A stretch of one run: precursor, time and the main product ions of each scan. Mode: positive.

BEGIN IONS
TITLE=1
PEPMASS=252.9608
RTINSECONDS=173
250.7538 36
249.9413 303
237.9521 145
237.7741 97
236.9437 230
235.9515 230
234.9437 309
220.9037 170
217.9261 194
216.9318 236
210.9517 206
202.8841 345
201.8705 224
200.9496 242
200.9164 236
199.9211 406
198.9261 999
196.9325 188
157.9918 303
156.9005 303
148.9560 212
140.9201 212
138.9635 285
133.1185 79
127.9500 54
120.9533 170
99.9619 248
END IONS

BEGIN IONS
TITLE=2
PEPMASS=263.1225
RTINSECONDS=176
244.9386 361
242.9459 278
234.9454 370
228.9212 435
226.9206 999
219.9613 296
216.9351 324
198.9271 490
197.9591 379
192.9395 435
182.9294 287
178.9271 379
128.9698 490
118.9165 157
END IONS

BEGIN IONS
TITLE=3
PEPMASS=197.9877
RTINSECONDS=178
195.9424 200
176.9749 212
174.9713 776
170.9563 276
158.9672 253
157.9649 282
156.9687 382
156.8807 294
154.9571 106
152.9444 188
149.0047 235
148.9513 188
145.9520 153
139.9461 206
138.9467 999
134.9416 253
128.9268 188
125.9967 223
120.9392 194
116.9669 259
116.9281 212
94.0679 288
END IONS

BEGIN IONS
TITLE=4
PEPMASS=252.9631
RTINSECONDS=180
238.1548 172
236.9488 202
235.9388 123
235.0688 54
234.9452 979
232.9649 251
217.9313 212
216.9375 999
206.8983 202
206.0775 69
200.9243 162
199.9184 74
198.9254 359
194.9072 153
193.9608 226
191.9536 197
188.8530 241
182.9400 138
125.0801 182
116.9302 236
114.9970 197
END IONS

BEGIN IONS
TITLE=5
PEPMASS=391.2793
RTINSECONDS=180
389.2489 456
372.8195 293
356.8949 326
354.8711 803
346.8816 423
331.1864 391
329.8801 228
318.8720 130
313.1966 478
288.8867 152
259.0986 358
237.0381 402
236.8512 673
235.8904 434
221.8841 326
195.0906 163
195.0656 217
194.9128 413
149.0225 999
84.9569 423
END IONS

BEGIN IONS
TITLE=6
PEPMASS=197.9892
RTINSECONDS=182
174.9724 771
169.8674 200
163.0475 107
158.9664 706
157.9592 321
156.9592 521
154.9791 150
153.9674 350
138.9822 357
138.9475 999
136.9717 200
134.9417 264
132.9922 264
122.9443 293
120.9478 321
118.9619 599
115.9636 264
106.9882 64
101.9436 328
100.9533 328
93.0167 314
91.0520 221
END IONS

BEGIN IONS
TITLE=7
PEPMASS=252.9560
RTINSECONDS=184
252.9563 752
236.9584 440
236.9308 376
234.9449 548
232.8555 279
231.9270 322
220.9369 258
216.9336 999
214.9219 462
208.9272 473
207.8814 172
200.9190 494
199.9183 419
198.9296 935
196.9157 763
186.9295 440
185.7883 129
184.0157 140
183.9509 483
180.1643 365
177.9432 462
173.9252 451
165.9064 301
150.9570 505
140.9177 290
136.9787 623
128.9787 505
END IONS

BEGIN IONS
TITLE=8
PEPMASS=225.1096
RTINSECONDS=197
201.9244 448
192.9920 373
184.9664 383
178.9058 280
174.9795 681
172.0798 336
168.9610 345
166.9541 420
160.9275 364
156.9779 345
154.9026 430
150.0732 504
148.9440 345
147.0336 541
144.9007 430
140.9594 448
140.9108 205
138.9642 999
136.0695 345
126.9727 215
124.9667 532
120.9515 672
119.9540 504
116.9712 607
104.9571 411
101.9518 486
98.9586 738
61.9195 420
END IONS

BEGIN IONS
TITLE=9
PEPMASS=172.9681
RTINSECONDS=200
169.2009 368
167.2034 389
156.9611 999
148.9437 389
148.0196 379
138.9504 410
137.9750 494
135.9346 294
134.9395 442
132.0078 515
130.9594 484
130.0073 452
124.9998 252
116.9709 421
115.9678 736
115.9507 284
100.9932 358
97.9857 368
END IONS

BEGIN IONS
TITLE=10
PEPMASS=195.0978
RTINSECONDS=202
183.0286 95
174.9754 999
168.9167 160
168.0461 278
156.9680 248
156.0563 278
155.9046 230
154.9816 301
140.9649 189
138.9527 236
135.9323 242
118.9380 225
94.9015 177
88.9336 331
END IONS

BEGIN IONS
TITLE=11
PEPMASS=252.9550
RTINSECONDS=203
252.9551 210
240.8497 145
238.0255 118
236.9275 223
235.9451 361
234.9474 999
233.8434 276
227.0094 250
217.9465 309
217.1597 164
216.9451 191
216.9392 302
216.9219 335
206.0772 237
200.9494 394
199.9181 256
198.9261 506
195.9057 223
185.9266 72
167.0336 237
166.9976 230
165.9165 283
162.9128 217
156.9776 204
156.9477 217
154.9320 256
148.8781 171
139.0056 276
92.9418 388
END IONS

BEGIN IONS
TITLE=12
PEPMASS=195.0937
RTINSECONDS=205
183.9566 500
174.9677 999
173.8704 55
172.9923 133
156.9605 699
150.0977 400
144.0659 444
138.9427 366
136.9743 477
134.9390 433
121.9570 455
120.9568 500
117.9376 544
116.9303 488
109.0861 389
END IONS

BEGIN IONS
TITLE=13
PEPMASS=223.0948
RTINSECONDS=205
207.0990 103
194.9880 196
184.9192 345
174.9876 187
172.9064 280
171.9651 467
170.9591 308
168.9249 336
166.9569 299
164.9162 448
158.9691 364
156.9773 318
149.0972 392
138.9733 355
130.9438 364
124.9512 131
120.9546 999
106.0272 159
101.9499 672
98.9615 299
END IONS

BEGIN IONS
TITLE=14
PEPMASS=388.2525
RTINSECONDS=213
372.8577 121
370.8964 448
361.2960 93
361.2431 420
360.9556 84
360.7930 196
360.2337 243
358.8336 299
334.8400 401
330.3391 383
329.8762 430
322.8934 308
313.8660 420
297.1928 308
291.2423 215
282.9230 261
277.1113 159
271.8945 177
269.8897 308
253.1103 261
230.8461 383
228.1264 411
226.1527 290
225.0376 458
221.0427 252
217.0747 355
213.2618 177
206.1345 439
205.0842 420
197.1139 430
178.1216 383
157.0525 308
149.0222 999
107.0829 336
82.0326 458
END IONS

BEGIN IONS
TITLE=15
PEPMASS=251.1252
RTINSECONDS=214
235.9422 336
234.9923 307
234.9527 999
234.9313 415
224.9510 514
218.9114 524
216.9339 692
210.9342 89
210.8996 673
200.8875 257
198.9597 297
198.9282 742
197.9419 435
196.9128 386
191.9204 504
189.0690 277
180.9398 218
178.9295 109
171.9516 336
167.9172 336
167.0877 495
164.9148 376
160.9096 356
158.9764 366
140.0640 307
138.9611 534
136.9181 495
130.0092 406
108.9633 485
END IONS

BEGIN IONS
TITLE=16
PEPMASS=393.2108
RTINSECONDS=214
393.2063 999
378.1960 285
360.8840 313
354.8935 279
352.8455 231
347.3228 231
334.9276 299
331.1950 299
320.8760 272
315.8404 109
311.0025 245
308.9035 251
301.8881 326
299.9063 306
299.8340 306
296.8808 306
291.9154 333
291.0999 204
276.9822 285
256.1531 251
249.1176 326
212.9191 204
209.0740 177
205.1235 272
199.0497 211
193.0831 224
179.1506 224
158.9941 320
149.0185 544
148.0610 258
END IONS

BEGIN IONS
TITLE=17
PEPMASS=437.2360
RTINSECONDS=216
437.2324 999
435.2556 123
431.7456 154
414.6805 218
396.8048 154
392.1481 59
368.8754 141
366.1129 213
363.8961 54
361.8752 118
361.2091 150
348.0983 154
341.3470 173
336.1452 59
336.0905 191
320.8652 136
318.9038 127
313.8061 50
309.1483 241
304.9562 173
293.1919 141
274.8794 223
263.8649 272
260.0957 168
202.9096 200
120.0804 100
END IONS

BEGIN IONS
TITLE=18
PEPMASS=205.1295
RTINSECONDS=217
195.9452 655
189.0556 500
184.9729 544
176.8804 433
174.9796 466
170.9330 511
162.9081 466
158.9767 488
158.9491 500
156.9692 999
148.9562 699
146.0892 389
139.9627 344
134.9390 522
128.9563 389
120.9546 411
102.9713 488
98.9735 477
98.9597 411
84.9882 433
END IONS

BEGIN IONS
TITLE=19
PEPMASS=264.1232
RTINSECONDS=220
258.9318 48
252.9552 380
236.1104 219
235.0625 114
234.9528 419
234.9462 428
234.9008 276
228.8877 361
227.9221 342
227.8981 333
220.9184 352
218.9349 219
216.9349 961
213.0614 447
212.9393 200
208.9415 485
198.9274 999
194.9070 400
169.0306 352
158.9765 400
154.9370 476
152.9048 295
148.9584 361
125.9876 428
120.9478 371
96.9976 428
END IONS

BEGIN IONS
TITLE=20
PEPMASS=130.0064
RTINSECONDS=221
116.9311 999
99.5087 805
98.9635 656
96.5160 850
END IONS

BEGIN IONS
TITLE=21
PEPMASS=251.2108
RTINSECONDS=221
246.8670 291
234.9477 999
226.9256 260
218.2316 142
216.9347 653
212.9103 315
207.0556 425
206.8896 448
200.9270 126
198.9334 378
194.9543 181
189.0416 322
177.9166 291
174.9819 346
167.9636 87
165.9217 378
161.0990 354
159.9265 409
120.9478 322
108.9933 315
END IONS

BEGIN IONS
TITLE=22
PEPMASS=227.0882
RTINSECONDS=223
212.9020 415
207.0589 406
206.9931 220
198.9236 474
195.0964 322
186.8972 119
183.1772 152
183.1314 119
182.8514 262
178.9085 237
174.9849 339
174.9244 288
168.9507 288
166.9604 381
161.9467 339
157.9695 347
156.9731 999
144.9248 262
140.9818 406
138.9778 364
138.9603 584
134.9714 449
127.9345 186
126.9638 347
120.9530 737
119.0316 313
118.9296 237
116.9368 372
115.9574 339
113.9685 381
104.9580 432
92.8864 51
END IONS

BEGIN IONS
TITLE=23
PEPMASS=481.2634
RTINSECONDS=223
481.2607 999
473.7073 41
458.3515 67
449.2654 139
446.8219 113
436.8773 93
433.2745 81
428.1971 122
425.9636 87
425.0316 87
421.3018 110
419.1393 101
405.8565 165
401.9046 116
388.1624 116
370.8741 110
369.8514 174
359.0832 104
355.8770 90
346.8672 107
338.2180 90
331.1904 78
306.8505 87
301.1178 113
295.0459 78
275.1274 101
271.9344 130
262.9609 130
239.0190 130
237.0936 61
207.0016 90
183.1503 127
175.0270 96
169.0025 168
156.0840 52
134.8512 171
END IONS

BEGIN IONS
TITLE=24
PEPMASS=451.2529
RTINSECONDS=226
449.1849 999
435.8999 514
431.8867 347
377.4224 791
375.8465 555
354.8187 527
351.2063 361
341.2371 652
339.3608 625
334.8550 319
332.0419 319
331.1503 514
329.8730 333
319.2241 694
315.9078 69
314.0745 486
300.8344 472
292.8822 777
279.1164 458
271.1405 222
255.2589 167
225.1066 569
212.9193 680
189.1978 167
END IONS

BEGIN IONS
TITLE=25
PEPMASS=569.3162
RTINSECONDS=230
569.3099 999
567.3120 193
567.2408 161
555.9164 166
547.9487 166
538.1115 115
531.7772 143
512.7155 143
504.0231 115
478.1741 175
462.0736 157
458.1629 189
449.4499 216
437.1841 129
420.8392 143
417.3148 180
416.7864 198
398.8530 193
397.1495 180
389.2405 216
371.0764 115
368.0689 161
292.1332 157
279.8480 157
267.1239 143
161.0888 143
131.9498 189
END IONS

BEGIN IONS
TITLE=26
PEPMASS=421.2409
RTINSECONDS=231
421.2396 999
375.7957 275
373.3073 62
359.3426 250
344.8786 337
313.8870 219
295.9553 250
291.8573 212
287.9398 256
267.0491 250
265.1790 150
255.0582 212
244.0884 250
234.8519 231
227.9340 237
213.0670 212
187.0736 69
130.1022 306
97.0287 293
END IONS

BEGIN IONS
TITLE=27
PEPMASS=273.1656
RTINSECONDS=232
261.9037 344
256.1656 456
246.9462 431
244.9468 379
239.9332 482
234.9434 370
228.9056 310
221.9401 474
216.9411 370
216.9329 577
212.2515 190
210.9284 310
206.9954 405
203.0966 233
200.1096 896
198.9310 379
194.9042 121
193.9190 388
187.1254 327
186.1248 284
185.1160 999
184.1060 241
182.1009 344
171.1039 422
165.9806 250
162.0477 293
154.1032 129
154.0661 413
124.9932 448
105.0659 310
END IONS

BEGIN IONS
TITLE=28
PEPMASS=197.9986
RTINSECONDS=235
194.9073 402
184.0266 467
177.9885 358
176.9782 358
175.9656 293
174.9719 890
170.9667 532
170.9459 434
168.9661 380
158.9741 543
156.9707 836
155.9795 662
154.0738 434
142.9285 467
141.1495 337
140.9580 348
140.0026 467
138.9491 956
132.1170 217
124.9934 532
124.8933 109
122.9436 999
121.0267 467
120.9540 434
120.9173 413
116.9754 423
103.9429 195
96.9935 206
END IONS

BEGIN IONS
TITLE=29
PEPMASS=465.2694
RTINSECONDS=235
463.2384 655
430.8367 900
413.2757 737
412.8469 639
412.2769 475
400.9751 606
394.8846 540
392.1091 639
383.8216 491
382.8435 639
370.8815 377
369.2313 475
360.7897 917
359.2867 933
338.8623 770
319.2419 475
314.8651 655
309.0017 442
294.8953 557
294.2292 442
293.0764 737
286.8539 720
285.1104 409
281.1952 999
276.8996 687
257.0906 442
252.1584 917
241.1529 786
239.1327 557
227.1298 687
211.1485 442
197.1254 409
167.0879 786
148.1168 868
141.0596 786
132.0918 687
END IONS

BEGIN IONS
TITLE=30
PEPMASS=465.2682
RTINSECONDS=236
465.2681 999
447.1198 262
446.8336 178
412.2766 297
406.4133 297
404.0254 208
368.9671 244
364.7926 214
359.8335 303
341.2403 250
339.0122 161
338.2504 262
337.2591 161
336.9814 285
333.8320 208
330.0788 274
323.1331 166
319.2415 500
316.1905 208
306.0137 262
304.0983 262
302.8362 250
289.3603 280
273.1760 309
267.1273 232
266.9485 107
257.1925 155
243.1752 208
233.0316 345
223.1427 268
214.1668 244
211.1367 220
209.1257 244
185.1107 268
158.0768 238
143.0759 268
END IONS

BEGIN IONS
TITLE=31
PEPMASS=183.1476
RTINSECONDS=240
174.9771 390
170.9539 390
169.0827 250
166.9543 330
156.9730 300
143.9752 519
133.9790 999
128.9654 420
126.9638 270
125.0224 270
124.9713 460
123.8967 440
121.0663 430
120.9480 450
98.9588 440
95.0841 549
END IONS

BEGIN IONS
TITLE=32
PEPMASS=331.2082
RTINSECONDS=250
331.2048 999
329.2989 105
329.2029 148
327.2218 125
306.9134 154
290.1978 136
279.9020 119
276.8999 142
274.9229 145
273.1733 99
256.0293 35
254.8809 78
248.9547 49
245.0727 102
229.0933 128
227.0551 78
219.0297 110
216.9579 96
204.9964 99
185.1084 107
171.0970 142
164.9723 102
140.0334 116
125.0670 125
114.9481 148
END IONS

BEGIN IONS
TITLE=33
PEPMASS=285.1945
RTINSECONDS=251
285.1972 595
275.9233 315
270.1647 280
268.1695 253
258.1703 233
252.9174 370
249.1679 240
244.9378 622
242.1382 240
241.1806 390
240.1956 397
240.1715 486
236.9125 438
233.0986 308
227.1837 274
227.1117 294
224.1400 301
212.1428 698
212.1010 274
204.9150 335
203.0884 308
198.1391 280
195.1296 294
188.9077 253
186.1229 595
185.1140 999
184.1103 246
183.0935 280
172.1058 260
166.9850 274
164.0174 267
161.0537 315
158.8812 370
133.9834 280
123.1069 267
104.9436 308
END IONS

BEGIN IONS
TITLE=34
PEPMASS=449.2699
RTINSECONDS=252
449.2701 999
447.7306 336
447.2860 424
447.2337 336
446.2746 292
415.0902 336
404.9744 230
397.8842 407
391.8607 345
390.1880 327
383.8683 239
383.8254 371
382.1544 292
380.8598 274
374.8129 371
367.9931 460
341.8658 159
339.2213 424
335.8608 451
335.3504 389
332.8620 557
330.8062 398
328.8362 265
316.8494 362
313.0804 310
311.2799 407
287.1033 212
282.1003 380
264.9104 230
223.0894 345
218.9381 336
217.0837 318
201.1049 283
177.1079 362
174.2063 248
119.0815 442
END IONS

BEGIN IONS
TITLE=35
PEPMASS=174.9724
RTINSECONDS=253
174.9697 999
171.9754 79
156.9630 605
153.9553 72
152.9493 289
143.9583 223
140.9557 263
138.9449 296
134.9366 243
134.8280 250
133.9282 289
124.9311 158
122.9480 210
120.9567 125
117.9310 223
116.9733 237
116.9303 256
109.0632 256
107.1449 309
100.9535 270
97.9525 270
88.9506 276
END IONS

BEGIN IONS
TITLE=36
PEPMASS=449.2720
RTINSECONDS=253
449.2769 999
447.2942 691
446.4010 383
430.8864 383
425.2079 213
378.8468 244
376.8389 319
365.2228 457
350.9416 276
341.2922 234
339.2362 414
337.2486 330
323.2051 383
319.8895 584
318.8829 436
300.8690 500
290.1873 393
267.1180 404
259.9003 404
243.0483 489
159.0068 584
157.1001 425
125.9811 521
END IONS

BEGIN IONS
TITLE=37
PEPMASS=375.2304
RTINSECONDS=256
373.1814 507
364.9911 492
359.2455 399
354.8791 292
332.8080 584
331.2159 614
328.8836 553
319.1070 860
312.3171 231
312.2503 292
311.0627 446
310.9924 983
295.1930 476
291.8989 676
280.8651 399
280.0585 661
276.9131 999
268.8450 691
249.9952 738
234.9074 799
218.9501 645
218.2439 154
208.0884 569
203.1624 799
183.1396 691
156.1413 384
151.0796 553
END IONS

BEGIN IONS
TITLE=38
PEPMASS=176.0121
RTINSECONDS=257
166.9516 453
164.0047 453
156.9610 999
150.9547 325
142.9809 592
138.9594 500
134.9782 546
134.9458 918
118.0023 163
116.9274 557
115.0546 372
100.9564 442
100.9335 465
96.9720 163
94.8939 999
87.9343 221
END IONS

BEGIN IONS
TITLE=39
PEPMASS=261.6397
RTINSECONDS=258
256.9120 384
253.9314 637
249.9352 450
245.9320 417
245.0973 505
244.9358 999
244.8824 450
240.9304 483
239.9182 680
239.8812 516
236.9463 241
224.8946 395
218.0115 373
216.9401 450
208.9274 384
205.1267 516
203.1055 373
200.1944 373
194.9128 538
189.1185 406
186.9079 527
184.9755 340
180.8731 154
179.9882 461
172.9294 516
164.9798 373
164.9236 549
147.0723 549
146.9588 417
143.0309 165
140.1440 461
105.9943 450
END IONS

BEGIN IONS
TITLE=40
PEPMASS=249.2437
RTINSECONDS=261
232.9283 593
222.0529 483
214.9510 659
211.8864 472
201.0793 461
194.8990 472
187.9813 329
187.0138 428
184.9672 538
176.1000 285
174.0800 318
171.9595 362
168.9168 505
165.0410 527
162.1060 373
157.0949 593
152.9467 538
140.1391 999
123.1134 395
105.0659 351
END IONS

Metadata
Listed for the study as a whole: Acropora, Porites
Instrument: maXis
Extract: 70% methanol
Method: maXis qTOF positive mode
Transect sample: E
Setting: Millennium island
Material: coral or algae tissue disc
Data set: Southern Line Islands Coral Interactions metabolome
Repository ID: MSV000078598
